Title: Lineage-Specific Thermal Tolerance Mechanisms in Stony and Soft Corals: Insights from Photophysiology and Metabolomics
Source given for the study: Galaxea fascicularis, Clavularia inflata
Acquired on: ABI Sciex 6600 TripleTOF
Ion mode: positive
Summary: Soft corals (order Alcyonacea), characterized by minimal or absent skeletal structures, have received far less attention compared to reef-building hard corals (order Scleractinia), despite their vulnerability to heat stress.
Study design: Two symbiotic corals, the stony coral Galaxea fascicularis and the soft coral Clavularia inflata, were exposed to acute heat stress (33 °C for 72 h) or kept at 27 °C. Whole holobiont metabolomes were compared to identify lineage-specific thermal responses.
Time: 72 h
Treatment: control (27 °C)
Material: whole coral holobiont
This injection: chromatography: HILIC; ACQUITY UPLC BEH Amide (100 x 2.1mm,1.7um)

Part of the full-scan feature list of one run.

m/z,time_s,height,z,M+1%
285.221,93,2.0e6,-,-
201.113,93,1.9e6,-,-
159.067,93,1.8e6,-,-
226.109,93,1.5e6,-,-
216.124,93,1.3e6,-,-
491.324,93,1.1e6,-,-
97.076,93,1.3e7,-,-
84.056,93,8.5e6,-,-
109.076,93,8.4e6,-,-
126.078,93,8.1e6,-,-
123.092,93,6.9e6,-,-
134.071,93,5.7e6,-,-
163.098,93,5.2e6,-,-
162.103,93,4.2e6,-,-
88.625,93,4.2e6,-,-
112.087,93,3.4e6,-,-
187.098,93,3.0e6,-,-
174.103,93,2.8e6,-,-
137.082,93,2.7e6,-,-
121.076,93,2.7e6,-,-
137.107,93,2.5e6,-,-
199.098,93,2.3e6,-,-
133.076,93,2.3e6,-,-
189.114,93,2.1e6,-,-
96.081,93,1.9e6,-,-
107.060,93,1.9e6,-,-
99.092,93,1.9e6,-,-
135.092,93,1.8e6,-,-
190.109,93,1.8e6,-,-
125.107,93,1.8e6,-,-
136.112,93,1.5e6,-,-
198.103,93,1.3e6,-,-
636.470,93,1.3e6,-,-
203.129,93,1.2e6,-,-
136.062,93,1.1e6,-,-
262.238,94,4.8e6,-,-
609.452,94,2.7e6,1,42
331.284,94,2.4e6,-,-
842.284,94,2.2e6,-,-
361.274,94,1.2e6,-,-
284.124,94,1.1e6,-,-
122.097,95,2.9e6,-,-
337.274,95,2.1e6,-,-
475.326,95,1.4e6,-,-
635.467,95,3.1e6,-,-
213.114,95,2.4e6,-,-
263.237,95,2.0e6,-,-
187.148,95,1.8e6,-,-
775.479,95,1.3e6,-,-
175.123,95,1.2e6,-,-
72.081,95,1.2e6,-,-
848.595,95,1.2e6,-,-
121.101,95,1.1e6,-,-
313.274,96,1.3e7,1,22
88.625,96,5.1e6,-,-
353.270,96,4.4e6,1,36
161.133,96,2.8e6,-,-
515.319,96,2.7e6,-,-
369.129,96,2.5e6,-,-
87.092,96,1.7e6,-,-
242.198,96,1.7e6,-,-
510.364,96,1.5e6,-,-
169.101,96,1.4e6,-,-
759.483,96,1.3e6,-,-
239.179,97,9.3e6,1,21
96.056,97,8.6e6,-,-
125.082,97,7.1e6,-,-
122.071,97,6.4e6,-,-
277.216,97,4.3e6,-,-
846.585,97,3.9e6,1,58
261.221,97,2.6e6,-,-
633.451,97,2.5e6,-,-
114.066,97,2.4e6,-,-
551.262,97,2.4e6,-,-
542.332,97,2.2e6,-,-
95.086,97,2.0e6,-,-
81.070,97,1.9e6,-,-
272.059,97,1.6e6,-,-
346.331,97,1.5e6,-,-
173.107,97,1.4e6,-,-
130.061,97,1.3e6,-,-
673.234,97,1.3e6,-,-
183.117,97,1.2e6,-,-
135.117,97,1.2e6,-,-
97.040,97,1.1e6,-,-
530.333,97,1.4e7,1,31
275.201,97,1.2e7,1,23
535.288,97,1.1e7,1,28
331.227,97,9.4e6,1,25
229.195,97,5.5e6,-,-
173.133,97,3.9e6,-,-
213.164,97,2.5e6,-,-
171.117,97,2.5e6,-,-
555.328,97,1.8e6,-,-
163.148,97,1.7e6,-,-
952.596,97,1.6e6,-,-
544.349,97,1.6e6,-,-
557.344,97,1.5e6,-,-
187.112,97,1.3e6,-,-
513.306,97,1.3e6,-,-
